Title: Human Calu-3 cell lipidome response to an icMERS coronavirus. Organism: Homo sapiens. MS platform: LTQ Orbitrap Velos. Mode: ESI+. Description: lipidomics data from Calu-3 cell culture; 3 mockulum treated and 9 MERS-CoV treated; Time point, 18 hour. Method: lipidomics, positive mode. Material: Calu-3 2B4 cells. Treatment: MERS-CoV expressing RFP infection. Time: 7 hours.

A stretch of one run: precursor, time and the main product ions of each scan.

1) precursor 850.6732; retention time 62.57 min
124.9994 29
184.0727 1000
185.0764 24
667.6174 49
709.6104 23
850.6702 266

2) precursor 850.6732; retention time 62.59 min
184.0184 222
651.6488 26
709.7350 1000
710.3536 30
790.7524 175
791.7552 246

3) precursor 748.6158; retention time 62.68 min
183.9710 1000
184.8464 34
364.2511 79
385.2766 31
607.6378 84
730.5814 33

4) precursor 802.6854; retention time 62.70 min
184.0105 1000
184.9870 123
661.7367 76
759.7480 84
783.8103 53
784.8277 106

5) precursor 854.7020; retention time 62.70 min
146.9814 33
184.0726 415
185.0761 36
670.6070 135
671.6113 1000
713.5816 23
737.5436 30
794.6017 52
795.6024 694
811.5509 25

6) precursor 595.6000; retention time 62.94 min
310.3769 1000
311.3568 445
312.3461 59
327.4030 173
328.3777 261
329.3755 100
576.7320 70
577.6942 101

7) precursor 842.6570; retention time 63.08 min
184.0055 1000
518.3600 22
657.6349 119
680.7668 57
731.4401 34
782.6420 50
783.7008 75
784.8020 23
787.4706 600
799.7839 34
824.0848 22
824.8826 50

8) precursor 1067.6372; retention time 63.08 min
787.3281 140
843.3909 745
899.4532 942
955.5154 1000
1011.5780 203

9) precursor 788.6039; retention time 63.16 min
184.0142 1000
603.6356 135
647.6957 453
732.3917 31
769.7741 21
770.7953 31

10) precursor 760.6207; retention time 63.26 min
184.0166 267
364.3250 95
365.3191 113
366.3000 47
392.3707 95
393.3612 130
394.3590 63
396.4227 45
420.3721 130
421.3806 212
422.3840 115
619.6888 1000
741.7159 40
742.7283 104

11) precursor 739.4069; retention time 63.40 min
339.9853 262
347.3224 336
365.3615 1000
441.2677 26
442.3693 30
592.6656 62
614.6046 41
618.6231 153
619.6305 244
640.6073 149
641.7310 146
679.5618 38
721.0192 51
722.2328 396

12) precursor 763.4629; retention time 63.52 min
184.0019 268
282.0419 63
283.0596 88
322.0157 235
389.4362 427
407.4246 1000
506.1570 91
507.1958 72
508.1303 72
621.7137 191
622.7209 144
665.6726 84
745.8313 73
746.5771 202
